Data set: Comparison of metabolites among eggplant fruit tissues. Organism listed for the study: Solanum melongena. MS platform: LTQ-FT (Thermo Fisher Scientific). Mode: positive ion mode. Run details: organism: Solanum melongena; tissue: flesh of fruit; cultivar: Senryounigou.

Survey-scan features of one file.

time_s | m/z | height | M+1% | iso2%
18 | 610.269 | 5.8e2 | - | -
20 | 236.185 | 1.6e3 | - | -
26 | 1118.773 | 2.7e3 | - | -
26 | 1147.810 | 6.9e2 | - | -
26 | 117.589 | 5.6e2 | - | -
26 | 1146.664 | 4.3e2 | - | -
29 | 1120.825 | 9.0e2 | - | -
34 | 1119.778 | 1.8e3 | - | -
34 | 199.029 | 7.4e2 | - | -
34 | 379.049 | 5.3e2 | - | -
37 | 810.393 | 1.2e3 | 121 | -
37 | 380.022 | 8.8e2 | - | -
37 | 324.207 | 8.6e2 | - | -
37 | 1147.851 | 5.6e2 | - | -
40 | 198.185 | 8.4e2 | - | -
43 | 811.876 | 4.8e2 | - | -
45 | 266.239 | 4.9e2 | - | -
45 | 378.055 | 4.5e2 | - | -
45 | 810.525 | 3.3e2 | - | -
48 | 224.187 | 6.5e2 | - | -
48 | 810.308 | 5.8e2 | - | -
48 | 810.506 | 4.0e2 | - | -
51 | 378.016 | 1.6e3 | - | -
51 | 391.274 | 6.5e2 | - | -
51 | 609.217 | 4.9e2 | - | -
54 | 376.019 | 1.4e3 | - | -
54 | 304.641 | 1.1e3 | - | -
54 | 611.289 | 7.8e2 | - | -
54 | 563.329 | 5.6e2 | - | -
54 | 1102.833 | 5.3e2 | - | -
54 | 1101.862 | 4.6e2 | - | -
57 | 559.342 | 6.2e2 | - | -
57 | 379.030 | 5.2e2 | - | -
57 | 266.229 | 4.3e2 | - | -
57 | 609.353 | 4.2e2 | - | -
57 | 376.057 | 3.7e2 | - | -
57 | 1146.645 | 3.6e2 | - | -
62 | 405.197 | 8.0e2 | - | -
62 | 376.053 | 5.1e2 | - | -
62 | 1118.894 | 4.1e2 | - | -
65 | 380.022 | 6.9e2 | - | -
65 | 1103.752 | 6.7e2 | - | -
65 | 308.001 | 6.1e2 | - | -
65 | 377.047 | 5.9e2 | - | -
65 | 304.627 | 3.5e2 | - | -
68 | 188.017 | 5.9e2 | - | -
68 | 608.776 | 4.4e2 | - | -
68 | 377.030 | 3.0e2 | - | -
71 | 379.044 | 5.8e2 | - | -
71 | 1103.788 | 5.6e2 | - | -
71 | 810.792 | 4.0e2 | - | -
71 | 551.340 | 3.9e2 | - | -
71 | 1139.706 | 3.4e2 | - | -
74 | 1494.466 | 7.4e2 | - | -
74 | 1123.774 | 4.5e2 | - | -
74 | 377.032 | 3.9e2 | - | -
77 | 266.234 | 7.6e2 | - | -
80 | 381.036 | 9.3e2 | - | -
80 | 811.880 | 4.6e2 | - | -
80 | 609.205 | 3.7e2 | - | -
86 | 378.029 | 8.1e2 | - | -
86 | 551.333 | 5.5e2 | - | -
86 | 625.291 | 4.7e2 | - | -
86 | 641.272 | 4.1e2 | - | -
86 | 540.592 | 3.4e2 | - | -
92 | 304.648 | 4.2e2 | - | -
95 | 224.187 | 6.4e2 | - | -
95 | 811.352 | 3.7e2 | - | -
98 | 391.291 | 7.2e2 | - | -
98 | 1120.819 | 4.8e2 | - | -
98 | 1119.863 | 4.2e2 | - | -
98 | 1103.613 | 3.4e2 | - | -
101 | 379.049 | 3.3e2 | - | -
104 | 540.612 | 1.5e3 | - | -
104 | 379.032 | 4.3e2 | - | -
104 | 811.966 | 3.9e2 | - | -
104 | 236.180 | 2.8e2 | - | -
107 | 810.393 | 8.9e2 | - | -
107 | 1120.558 | 2.3e2 | - | -
110 | 377.031 | 4.0e2 | - | -
110 | 609.217 | 3.9e2 | - | -
110 | 376.012 | 2.0e2 | - | -
113 | 1102.617 | 7.1e2 | - | -
113 | 570.324 | 5.0e2 | - | -
113 | 810.506 | 3.5e2 | - | -
113 | 551.373 | 3.4e2 | - | -
116 | 267.236 | 4.7e2 | - | -
116 | 249.202 | 4.3e2 | - | -
116 | 1124.707 | 4.2e2 | - | -
116 | 117.589 | 2.7e2 | - | -
116 | 266.237 | 2.3e2 | - | -
119 | 611.286 | 8.2e2 | - | -
119 | 382.030 | 6.1e2 | - | -
119 | 1147.721 | 4.4e2 | - | -
119 | 1102.829 | 3.6e2 | - | -
119 | 235.169 | 3.3e2 | - | -
129 | 378.016 | 1.2e3 | - | -
129 | 810.897 | 1.1e3 | - | -
129 | 392.290 | 4.4e2 | - | -
129 | 810.234 | 2.8e2 | - | -
